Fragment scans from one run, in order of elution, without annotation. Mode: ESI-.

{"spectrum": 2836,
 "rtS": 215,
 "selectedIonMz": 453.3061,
 "peaks": [[113.074, 50], [130.081, 100], [273.034, 50], [317.066, 100], [453.301, 100]]}

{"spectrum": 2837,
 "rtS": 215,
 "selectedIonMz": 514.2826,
 "peaks": [[70.944, 6], [87.968, 6], [87.974, 6], [140.979, 17], [148.860, 6], [193.978, 12], [195.970, 12], [195.983, 12], [197.973, 6], [246.984, 12], [299.986, 12], [301.982, 12], [407.986, 12], [514.280, 100]]}

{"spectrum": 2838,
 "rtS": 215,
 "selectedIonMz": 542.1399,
 "peaks": [[135.030, 100], [140.967, 20], [142.978, 40], [144.862, 20], [195.962, 20], [195.981, 20], [246.984, 40], [299.983, 20], [346.079, 20], [348.105, 20], [354.971, 20], [356.983, 20], [406.106, 60], [514.289, 100]]}

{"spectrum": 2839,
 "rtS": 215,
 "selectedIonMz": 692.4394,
 "peaks": [[106.917, 17], [140.970, 17], [195.978, 34], [229.133, 34], [255.228, 17], [406.089, 17], [408.650, 17], [488.998, 17], [514.994, 17], [542.494, 17], [605.386, 17], [648.382, 34], [648.404, 100], [654.382, 17]]}

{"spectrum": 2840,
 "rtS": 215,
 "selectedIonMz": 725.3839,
 "peaks": [[94.925, 4], [229.142, 4], [419.253, 4], [420.255, 4], [581.295, 4], [648.404, 4], [692.416, 7], [723.135, 4], [725.389, 100]]}

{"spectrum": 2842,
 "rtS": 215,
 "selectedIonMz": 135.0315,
 "peaks": [[99.922, 100]]}

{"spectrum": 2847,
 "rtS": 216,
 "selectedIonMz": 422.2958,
 "peaks": [[88.038, 100], [135.035, 50], [227.062, 50], [267.072, 100]]}

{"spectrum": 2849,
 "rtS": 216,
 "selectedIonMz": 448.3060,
 "peaks": [[74.025, 8], [80.966, 2], [87.968, 2], [92.926, 4], [135.031, 4], [144.965, 2], [187.093, 2], [193.976, 2], [263.226, 2], [294.976, 4], [350.255, 6], [432.213, 4], [432.245, 8], [448.301, 100]]}

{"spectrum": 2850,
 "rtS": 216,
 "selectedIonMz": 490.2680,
 "peaks": [[135.030, 19], [142.971, 37], [193.982, 19], [195.979, 37], [197.971, 19], [220.116, 19], [246.988, 19], [248.977, 19], [301.985, 19], [303.971, 19], [305.973, 28], [448.298, 100], [449.301, 19], [449.319, 19]]}

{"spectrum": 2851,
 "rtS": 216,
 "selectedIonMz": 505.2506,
 "peaks": [[130.080, 25], [169.064, 25], [195.972, 25], [197.965, 25], [260.071, 50], [277.159, 25], [448.316, 50], [469.280, 25], [490.260, 25], [505.245, 100]]}

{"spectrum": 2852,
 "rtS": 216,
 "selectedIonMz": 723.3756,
 "peaks": [[92.924, 50], [244.104, 50], [260.073, 100], [284.785, 50], [417.245, 100], [505.235, 50], [580.299, 50], [687.434, 50]]}

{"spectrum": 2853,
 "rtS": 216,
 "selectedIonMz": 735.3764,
 "peaks": [[418.238, 16], [579.281, 16], [648.464, 31], [655.270, 16], [723.355, 100], [724.353, 16]]}

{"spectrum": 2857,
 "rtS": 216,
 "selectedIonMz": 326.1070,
 "peaks": [[87.969, 15], [87.980, 15], [92.925, 15], [130.088, 45], [136.037, 15], [140.975, 15], [193.052, 15], [194.068, 30], [206.067, 15], [208.087, 45], [236.076, 100]]}

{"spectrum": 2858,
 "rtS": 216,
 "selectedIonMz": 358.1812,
 "peaks": [[70.943, 25], [72.943, 75], [72.993, 25], [74.938, 25], [87.972, 75], [89.968, 75], [91.968, 25], [92.926, 25], [108.917, 25], [140.977, 50], [142.973, 100], [144.976, 75], [149.047, 50], [263.187, 75]]}

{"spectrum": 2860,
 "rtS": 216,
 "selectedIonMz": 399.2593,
 "peaks": [[74.022, 33], [115.086, 33], [130.089, 33], [135.031, 100], [211.143, 33], [229.152, 33], [355.259, 33], [399.254, 33]]}

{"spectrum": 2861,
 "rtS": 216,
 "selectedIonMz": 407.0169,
 "peaks": [[70.943, 25], [87.972, 25], [92.022, 25], [123.953, 25], [135.030, 100], [140.977, 51], [142.973, 25], [193.976, 25], [195.985, 25], [198.957, 25], [201.040, 13], [275.062, 25], [325.260, 25], [371.038, 51]]}

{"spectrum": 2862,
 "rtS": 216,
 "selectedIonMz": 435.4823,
 "peaks": [[70.943, 50], [86.029, 25], [87.966, 50], [89.968, 25], [92.928, 25], [135.025, 25], [140.977, 100], [142.973, 75], [152.991, 50], [193.974, 75], [195.972, 100], [197.967, 50], [248.977, 50], [399.252, 75]]}

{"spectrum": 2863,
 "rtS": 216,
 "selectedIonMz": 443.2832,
 "peaks": [[72.943, 40], [74.022, 60], [87.966, 40], [115.089, 80], [130.089, 40], [140.972, 60], [187.110, 40], [193.978, 80], [195.976, 80], [228.171, 40], [248.986, 40], [355.272, 80], [399.249, 100], [443.278, 60]]}

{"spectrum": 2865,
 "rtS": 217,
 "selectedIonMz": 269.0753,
 "peaks": [[87.060, 16], [92.924, 31], [92.933, 31], [94.930, 31], [115.050, 16], [115.059, 31], [125.032, 16], [135.035, 100], [136.029, 31], [136.044, 31], [137.042, 31], [143.040, 16], [143.050, 78], [233.032, 31]]}

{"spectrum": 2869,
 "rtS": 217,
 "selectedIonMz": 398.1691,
 "peaks": [[91.059, 50], [94.017, 50], [101.036, 50], [130.078, 50], [148.046, 50], [164.072, 100], [181.044, 50], [240.173, 50], [250.127, 100], [261.130, 50], [274.157, 100], [308.120, 50]]}

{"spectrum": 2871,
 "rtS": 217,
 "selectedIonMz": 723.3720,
 "peaks": [[92.925, 3], [94.923, 3], [223.003, 5], [241.007, 3], [417.234, 3], [530.262, 8], [530.291, 3], [560.275, 11], [561.280, 3], [663.096, 3], [687.180, 3], [721.078, 5], [723.363, 100]]}

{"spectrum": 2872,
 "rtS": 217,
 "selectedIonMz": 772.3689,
 "peaks": [[94.919, 3], [142.973, 3], [152.997, 3], [508.614, 3], [524.547, 3], [566.522, 3], [599.314, 3], [671.469, 6], [685.472, 13], [685.487, 6], [723.359, 36], [724.395, 6], [728.341, 16], [772.365, 100]]}

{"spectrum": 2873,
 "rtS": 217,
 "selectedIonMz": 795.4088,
 "peaks": [[94.923, 18], [456.655, 18], [590.540, 18], [599.307, 18], [646.474, 18], [671.466, 18], [685.465, 18], [685.506, 18], [745.556, 37], [745.579, 37], [772.377, 55], [772.526, 55], [777.396, 92], [795.403, 100]]}

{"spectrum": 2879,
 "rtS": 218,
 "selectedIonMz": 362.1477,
 "peaks": [[92.924, 50], [94.925, 100], [101.002, 100], [110.021, 50], [140.979, 50], [145.030, 50], [179.955, 100], [180.944, 50], [207.035, 50], [236.072, 50], [326.119, 50], [326.985, 50], [343.988, 50]]}

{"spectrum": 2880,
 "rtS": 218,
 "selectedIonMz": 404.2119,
 "peaks": [[80.967, 45], [117.038, 11], [119.047, 34], [128.030, 11], [145.033, 96], [163.046, 34], [191.972, 23], [223.006, 23], [241.018, 100], [298.010, 34], [322.216, 23], [325.980, 23], [326.970, 23], [404.211, 34]]}

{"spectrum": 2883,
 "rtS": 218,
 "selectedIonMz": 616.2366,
 "peaks": [[92.932, 5], [152.993, 5], [181.048, 9], [260.767, 5], [260.785, 5], [261.123, 9], [276.761, 5], [438.243, 5], [561.129, 100], [561.269, 9], [562.122, 5], [563.222, 5]]}

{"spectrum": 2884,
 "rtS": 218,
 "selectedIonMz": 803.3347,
 "peaks": [[92.926, 50], [152.876, 50], [168.854, 50], [371.089, 50], [435.253, 50], [464.329, 50], [481.325, 50], [500.996, 100], [516.660, 50], [517.315, 50], [536.349, 50], [561.106, 50], [561.143, 50], [803.339, 100]]}

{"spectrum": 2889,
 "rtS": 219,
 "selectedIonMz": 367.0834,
 "peaks": [[125.946, 50], [131.040, 25], [140.975, 25], [163.037, 25], [181.046, 100], [207.047, 75], [208.041, 25], [238.084, 25], [249.059, 100], [249.070, 25], [264.031, 25], [279.076, 50], [307.058, 50], [355.111, 50]]}

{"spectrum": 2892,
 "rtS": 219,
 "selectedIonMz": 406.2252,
 "peaks": [[80.963, 27], [119.048, 18], [140.975, 27], [145.028, 46], [146.026, 18], [193.974, 37], [207.051, 18], [237.222, 18], [241.014, 18], [242.012, 18], [264.042, 27], [264.052, 27], [371.092, 100], [406.219, 37]]}

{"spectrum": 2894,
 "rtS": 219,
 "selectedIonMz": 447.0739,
 "peaks": [[59.015, 7], [142.967, 5], [145.031, 25], [195.013, 5], [195.974, 5], [223.000, 11], [241.018, 9], [281.011, 15], [315.075, 9], [343.056, 7], [359.062, 14], [387.049, 100], [388.067, 9], [447.073, 35]]}

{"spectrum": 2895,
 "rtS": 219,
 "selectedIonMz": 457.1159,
 "peaks": [[119.048, 4], [135.031, 6], [321.077, 100], [322.085, 6], [387.046, 6], [447.064, 4]]}

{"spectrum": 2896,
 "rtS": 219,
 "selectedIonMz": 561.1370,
 "peaks": [[135.025, 2], [135.035, 4], [163.037, 3], [181.046, 10], [182.057, 1], [320.068, 2], [321.079, 27], [322.077, 1], [353.075, 1], [379.068, 1], [543.070, 2], [543.090, 2], [559.373, 2], [561.129, 100]]}

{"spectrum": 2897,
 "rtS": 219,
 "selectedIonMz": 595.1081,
 "peaks": [[140.972, 3], [181.048, 7], [193.966, 3], [193.984, 3], [195.985, 3], [197.971, 3], [248.964, 3], [250.979, 3], [301.982, 7], [321.079, 7], [413.048, 13], [561.133, 61], [562.122, 10], [595.100, 100]]}

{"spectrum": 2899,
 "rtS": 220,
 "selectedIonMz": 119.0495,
 "peaks": [[59.016, 100]]}

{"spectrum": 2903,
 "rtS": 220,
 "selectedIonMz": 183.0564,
 "peaks": [[72.990, 6], [93.039, 6], [105.033, 4], [106.043, 4], [107.050, 25], [117.035, 10], [119.051, 41], [133.027, 4], [134.036, 100], [135.043, 84], [136.044, 4], [137.047, 8], [163.044, 17]]}

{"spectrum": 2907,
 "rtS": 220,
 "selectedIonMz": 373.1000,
 "peaks": [[119.048, 15], [163.037, 8], [207.045, 30], [208.055, 3], [264.047, 32], [265.053, 4], [266.044, 7], [371.087, 100]]}

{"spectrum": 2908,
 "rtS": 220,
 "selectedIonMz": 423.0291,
 "peaks": [[119.047, 20], [127.054, 10], [152.878, 10], [207.047, 30], [208.063, 20], [209.047, 10], [264.045, 76], [265.034, 30], [266.042, 20], [266.056, 10], [363.113, 20], [371.095, 100], [373.106, 96], [387.049, 30]]}

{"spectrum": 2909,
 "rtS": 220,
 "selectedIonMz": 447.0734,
 "peaks": [[117.033, 5], [140.975, 5], [145.028, 40], [181.052, 5], [195.970, 5], [223.007, 18], [241.018, 7], [281.013, 15], [343.067, 7], [359.057, 18], [371.100, 17], [387.052, 100], [388.051, 9], [447.070, 46]]}

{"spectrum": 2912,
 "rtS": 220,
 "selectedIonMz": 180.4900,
 "peaks": [[45.000, 9], [72.996, 34], [74.004, 7], [93.036, 6], [93.042, 7], [106.045, 6], [107.050, 30], [117.035, 11], [119.053, 63], [133.034, 6], [134.039, 90], [135.046, 100], [163.042, 18]]}

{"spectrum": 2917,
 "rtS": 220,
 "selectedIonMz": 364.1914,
 "peaks": [[130.093, 61], [151.041, 9], [164.063, 9], [181.942, 18], [197.124, 9], [207.041, 18], [211.080, 9], [216.144, 9], [223.076, 9], [235.076, 18], [284.228, 27], [315.078, 18], [328.188, 18], [328.219, 100]]}

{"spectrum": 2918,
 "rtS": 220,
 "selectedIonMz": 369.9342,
 "peaks": [[100.008, 11], [119.050, 36], [163.037, 21], [206.051, 78], [207.043, 6], [246.051, 4], [263.050, 100], [264.043, 4]]}

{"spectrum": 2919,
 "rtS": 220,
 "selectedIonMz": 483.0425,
 "peaks": [[119.048, 9], [145.033, 4], [163.039, 14], [206.051, 24], [207.047, 4], [250.979, 4], [263.046, 56], [264.049, 4], [300.975, 4], [370.100, 100], [371.087, 7], [445.233, 4], [465.008, 4], [483.044, 4]]}

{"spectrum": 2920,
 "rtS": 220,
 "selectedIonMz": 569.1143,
 "peaks": [[89.972, 8], [135.027, 4], [140.974, 4], [142.974, 12], [145.023, 8], [178.944, 4], [181.048, 40], [195.972, 12], [300.987, 8], [370.094, 17], [405.065, 8], [405.082, 8], [465.029, 8], [569.107, 100]]}

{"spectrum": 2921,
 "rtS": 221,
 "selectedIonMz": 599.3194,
 "peaks": [[89.969, 33], [94.924, 33], [142.973, 33], [152.998, 67], [171.001, 33], [178.946, 33], [181.046, 67], [193.978, 33], [195.974, 67], [250.975, 67], [301.978, 33], [303.971, 67], [564.240, 100], [569.127, 100]]}

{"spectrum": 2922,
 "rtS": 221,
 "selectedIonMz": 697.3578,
 "peaks": [[94.919, 1], [115.037, 2], [152.998, 2], [195.972, 2], [223.002, 1], [241.007, 3], [259.016, 1], [283.258, 1], [411.983, 1], [419.245, 3], [564.256, 2], [581.309, 4], [599.314, 7], [697.351, 100]]}

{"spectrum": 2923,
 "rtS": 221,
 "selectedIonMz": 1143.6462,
 "peaks": [[115.032, 3], [283.260, 3], [581.299, 6], [599.304, 3], [599.324, 3], [627.744, 3], [661.262, 3], [697.347, 69], [697.403, 8], [698.342, 6], [698.372, 14], [1140.031, 3], [1143.644, 100]]}

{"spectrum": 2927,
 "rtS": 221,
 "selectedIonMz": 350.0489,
 "peaks": [[87.973, 33], [119.048, 33], [129.106, 33], [135.025, 67], [314.098, 100], [314.105, 33]]}

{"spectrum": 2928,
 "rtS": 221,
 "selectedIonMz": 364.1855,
 "peaks": [[78.958, 25], [100.002, 25], [111.012, 25], [116.067, 25], [130.086, 100], [172.074, 50], [174.052, 50], [186.118, 50], [197.130, 50], [207.045, 75], [216.132, 50], [318.073, 50], [328.234, 100], [334.182, 50]]}

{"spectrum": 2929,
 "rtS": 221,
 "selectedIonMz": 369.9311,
 "peaks": [[100.006, 12], [119.048, 39], [163.042, 12], [206.047, 59], [207.047, 4], [246.039, 4], [263.046, 100], [264.052, 6]]}

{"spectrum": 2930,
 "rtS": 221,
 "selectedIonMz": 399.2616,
 "peaks": [[100.008, 6], [119.048, 14], [130.089, 6], [206.051, 67], [207.049, 9], [263.052, 33], [294.113, 6], [370.089, 100], [371.087, 6], [399.266, 6]]}

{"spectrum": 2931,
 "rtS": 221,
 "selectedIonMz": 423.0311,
 "peaks": [[88.039, 25], [101.032, 25], [145.021, 25], [155.014, 25], [237.014, 25], [261.062, 25], [263.036, 25], [291.075, 25], [338.098, 25], [355.275, 25], [356.105, 25], [363.094, 25], [370.086, 100], [387.054, 50]]}

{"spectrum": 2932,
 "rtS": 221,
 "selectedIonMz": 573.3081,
 "peaks": [[142.974, 50], [195.968, 50], [216.134, 50], [307.970, 50], [387.046, 100], [387.173, 50], [444.258, 50], [543.270, 50]]}

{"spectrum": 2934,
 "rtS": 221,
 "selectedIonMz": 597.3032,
 "peaks": [[78.962, 3], [92.926, 3], [152.998, 13], [177.032, 3], [193.982, 7], [195.985, 7], [241.001, 3], [301.992, 7], [302.979, 10], [303.956, 3], [303.981, 3], [505.264, 7], [594.120, 7], [597.296, 100]]}

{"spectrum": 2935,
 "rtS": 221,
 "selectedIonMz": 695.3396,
 "peaks": [[115.041, 17], [140.974, 8], [142.973, 4], [152.998, 4], [193.978, 8], [195.980, 8], [297.039, 4], [409.312, 4], [490.466, 13], [491.478, 8], [544.496, 8], [597.299, 36], [598.296, 17], [695.330, 100]]}

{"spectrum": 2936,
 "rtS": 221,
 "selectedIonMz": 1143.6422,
 "peaks": [[417.225, 5], [579.271, 5], [597.293, 15], [695.326, 20], [876.231, 5], [890.480, 5], [1012.176, 5], [1143.653, 100]]}

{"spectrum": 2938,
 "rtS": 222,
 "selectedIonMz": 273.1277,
 "peaks": [[74.023, 100], [94.924, 100], [130.083, 100]]}

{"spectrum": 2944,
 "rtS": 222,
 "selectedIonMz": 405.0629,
 "peaks": [[78.958, 3], [117.036, 3], [119.045, 11], [145.018, 3], [145.033, 16], [163.035, 8], [163.046, 11], [197.021, 5], [223.004, 8], [223.011, 5], [241.011, 36], [253.150, 5], [298.010, 24], [405.065, 100]]}

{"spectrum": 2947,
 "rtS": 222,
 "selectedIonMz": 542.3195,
 "peaks": [[108.913, 4], [140.974, 7], [142.981, 7], [186.080, 7], [186.091, 11], [193.976, 7], [195.972, 11], [301.973, 7], [303.976, 7], [496.719, 7], [498.282, 100], [499.290, 7], [524.318, 7], [542.321, 18]]}

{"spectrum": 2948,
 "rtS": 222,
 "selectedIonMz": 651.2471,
 "peaks": [[130.088, 20], [262.781, 20], [391.162, 20], [403.167, 20], [428.147, 20], [460.160, 40], [460.181, 40], [498.257, 20], [498.270, 40], [498.301, 100], [542.177, 20], [542.327, 60], [574.614, 20], [615.353, 40]]}

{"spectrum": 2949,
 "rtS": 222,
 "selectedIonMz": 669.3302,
 "peaks": [[115.037, 50], [241.016, 100], [391.209, 50], [460.172, 50], [498.295, 100], [651.212, 50], [667.219, 50]]}

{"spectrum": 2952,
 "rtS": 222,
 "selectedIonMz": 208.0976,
 "peaks": [[79.960, 100], [80.963, 13], [88.043, 19], [119.053, 6], [124.003, 6]]}

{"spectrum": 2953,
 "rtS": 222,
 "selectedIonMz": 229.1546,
 "peaks": [[46.998, 67], [68.051, 33], [79.954, 67], [82.066, 33], [116.070, 100], [130.088, 100], [143.117, 100], [168.141, 67], [185.153, 67], [208.063, 67]]}

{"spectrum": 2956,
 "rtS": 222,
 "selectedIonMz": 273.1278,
 "peaks": [[72.990, 50], [74.023, 100], [82.068, 50], [85.004, 50], [128.033, 50], [130.091, 100], [143.117, 100], [167.111, 50], [180.066, 100], [187.114, 50], [229.112, 50]]}

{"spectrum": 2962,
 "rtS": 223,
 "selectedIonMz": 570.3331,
 "peaks": [[126.022, 7], [140.975, 5], [142.973, 5], [189.068, 9], [190.055, 5], [193.978, 5], [195.970, 5], [244.132, 5], [257.093, 5], [260.071, 13], [319.111, 11], [447.153, 7], [564.243, 100], [565.241, 9]]}

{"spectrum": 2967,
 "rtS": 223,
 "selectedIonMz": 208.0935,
 "peaks": [[79.958, 100], [80.965, 9], [88.043, 5]]}

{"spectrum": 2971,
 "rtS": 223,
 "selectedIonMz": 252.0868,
 "peaks": [[43.018, 13], [44.013, 9], [74.023, 8], [88.039, 100], [93.033, 4], [102.056, 8], [106.040, 8], [107.051, 15], [119.048, 35], [134.062, 9], [136.075, 19], [146.047, 5], [163.040, 8], [180.068, 10]]}

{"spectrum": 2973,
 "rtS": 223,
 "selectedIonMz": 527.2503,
 "peaks": [[88.038, 37], [129.101, 19], [156.988, 19], [180.066, 56], [180.079, 19], [186.055, 19], [186.120, 37], [198.118, 19], [201.121, 19], [217.095, 37], [242.106, 19], [242.121, 37], [497.248, 100], [527.247, 93]]}

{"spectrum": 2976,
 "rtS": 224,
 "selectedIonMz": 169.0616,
 "peaks": [[40.023, 100], [80.966, 50], [81.955, 50], [88.044, 50], [94.979, 50]]}

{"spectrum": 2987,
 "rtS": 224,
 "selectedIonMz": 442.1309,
 "peaks": [[119.051, 4], [130.089, 4], [135.048, 5], [141.064, 4], [163.040, 13], [181.056, 100], [182.052, 4], [260.080, 4], [268.095, 4], [398.152, 4], [406.222, 4], [442.125, 5]]}

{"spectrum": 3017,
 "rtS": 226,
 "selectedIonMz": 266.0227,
 "peaks": [[41.995, 3], [42.002, 6], [43.000, 9], [58.029, 6], [58.034, 3], [79.960, 12], [107.047, 6], [111.018, 6], [123.057, 6], [133.016, 6], [150.040, 12], [176.061, 6], [180.070, 9], [208.065, 100]]}

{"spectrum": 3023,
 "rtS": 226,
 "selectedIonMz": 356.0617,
 "peaks": [[74.027, 72], [120.978, 38], [124.994, 23], [125.074, 23], [223.006, 23], [232.009, 100], [232.078, 23], [234.163, 30], [235.145, 38], [248.076, 23], [252.171, 41], [284.157, 30], [296.158, 38], [296.172, 38]]}

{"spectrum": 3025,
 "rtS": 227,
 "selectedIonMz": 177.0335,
 "peaks": [[40.017, 33], [58.032, 33], [74.028, 100], [87.058, 33], [134.039, 33], [159.887, 33]]}

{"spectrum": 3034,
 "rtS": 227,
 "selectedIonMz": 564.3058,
 "peaks": [[88.039, 33], [145.069, 33], [152.993, 67], [186.045, 33], [224.815, 33], [236.096, 33], [266.099, 67], [282.773, 100], [319.113, 67], [528.968, 67], [534.291, 100], [534.307, 67], [546.281, 67], [546.300, 67]]}

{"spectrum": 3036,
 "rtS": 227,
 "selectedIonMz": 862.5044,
 "peaks": [[92.929, 4], [94.930, 2], [152.981, 2], [152.998, 8], [281.239, 2], [483.232, 4], [483.251, 2], [564.303, 2], [565.201, 2], [570.266, 2], [570.293, 6], [570.340, 2], [803.423, 31], [862.501, 100]]}

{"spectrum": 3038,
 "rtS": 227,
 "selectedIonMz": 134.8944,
 "peaks": [[99.926, 100], [134.896, 29]]}

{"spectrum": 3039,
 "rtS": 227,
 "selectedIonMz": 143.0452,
 "peaks": [[82.952, 50], [84.947, 25], [99.928, 75], [134.898, 100]]}

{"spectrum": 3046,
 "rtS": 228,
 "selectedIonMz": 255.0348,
 "peaks": [[43.000, 9], [76.972, 5], [94.982, 7], [120.979, 4], [131.093, 5], [145.102, 4], [175.004, 7], [189.090, 4], [193.015, 31], [198.959, 7], [201.835, 7], [219.015, 100]]}

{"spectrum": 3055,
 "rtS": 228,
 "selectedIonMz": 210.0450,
 "peaks": [[42.001, 20], [59.012, 20], [61.992, 40], [69.034, 20], [78.956, 60], [79.956, 100], [80.965, 20], [80.974, 20], [81.034, 40], [108.011, 20], [121.026, 20], [123.043, 20], [153.002, 40], [210.046, 20]]}

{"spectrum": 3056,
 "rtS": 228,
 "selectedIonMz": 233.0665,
 "peaks": [[41.998, 5], [43.001, 5], [59.012, 14], [72.047, 9], [74.023, 100], [79.956, 5], [83.049, 5], [98.007, 9], [109.039, 9], [110.040, 9], [123.058, 9], [125.068, 9], [135.043, 9], [187.076, 9]]}

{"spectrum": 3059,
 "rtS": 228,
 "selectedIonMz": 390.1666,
 "peaks": [[59.013, 33], [88.040, 33], [94.923, 33], [106.046, 33], [114.052, 100], [115.052, 33], [116.027, 33], [163.038, 33], [179.082, 33], [186.047, 33], [209.129, 33], [216.068, 100], [233.126, 33], [245.093, 67]]}

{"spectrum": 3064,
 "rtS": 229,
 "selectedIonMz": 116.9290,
 "peaks": [[43.022, 11], [73.031, 6], [99.928, 100], [116.925, 11]]}

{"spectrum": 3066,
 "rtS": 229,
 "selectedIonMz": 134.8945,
 "peaks": [[97.932, 4], [99.925, 100], [134.893, 37]]}

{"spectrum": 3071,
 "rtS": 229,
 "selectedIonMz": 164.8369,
 "peaks": [[59.014, 33], [74.991, 67], [75.008, 33], [77.044, 100], [99.916, 33], [116.925, 67], [121.029, 67]]}

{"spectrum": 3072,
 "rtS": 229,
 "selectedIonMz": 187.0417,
 "peaks": [[42.999, 18], [71.014, 4], [115.020, 100], [187.043, 9]]}

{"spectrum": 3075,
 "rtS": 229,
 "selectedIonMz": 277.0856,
 "peaks": [[41.995, 33], [46.998, 100], [74.027, 67], [100.933, 67], [113.072, 100], [115.017, 67], [116.931, 67], [141.069, 67], [144.866, 67], [161.072, 67], [184.983, 67], [187.043, 67], [197.130, 67], [258.919, 100]]}

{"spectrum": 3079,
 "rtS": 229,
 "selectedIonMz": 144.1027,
 "peaks": [[144.045, 100]]}

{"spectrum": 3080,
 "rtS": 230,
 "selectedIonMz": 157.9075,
 "peaks": [[60.020, 60], [61.987, 100], [84.043, 20], [86.066, 20], [120.892, 20]]}

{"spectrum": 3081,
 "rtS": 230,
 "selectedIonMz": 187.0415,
 "peaks": [[42.999, 14], [71.014, 3], [115.020, 100], [187.043, 8]]}

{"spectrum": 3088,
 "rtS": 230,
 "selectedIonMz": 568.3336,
 "peaks": [[152.995, 100], [170.999, 11], [187.056, 5], [208.844, 5], [210.123, 5], [228.135, 21], [229.127, 5], [240.131, 5], [258.144, 16], [437.258, 21], [453.268, 16], [481.233, 27], [494.325, 16], [538.316, 16]]}

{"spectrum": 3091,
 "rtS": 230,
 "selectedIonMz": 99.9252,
 "peaks": [[41.004, 50], [43.020, 50], [89.027, 100]]}

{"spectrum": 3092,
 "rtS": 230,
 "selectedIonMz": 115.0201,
 "peaks": [[41.002, 67], [43.003, 100], [97.931, 33]]}

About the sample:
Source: Homo sapiens
Instrument: ABI Sciex 6600 TripleTOF
Genotype: wild type
Strain: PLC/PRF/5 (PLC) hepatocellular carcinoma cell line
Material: Cultured cells
Sample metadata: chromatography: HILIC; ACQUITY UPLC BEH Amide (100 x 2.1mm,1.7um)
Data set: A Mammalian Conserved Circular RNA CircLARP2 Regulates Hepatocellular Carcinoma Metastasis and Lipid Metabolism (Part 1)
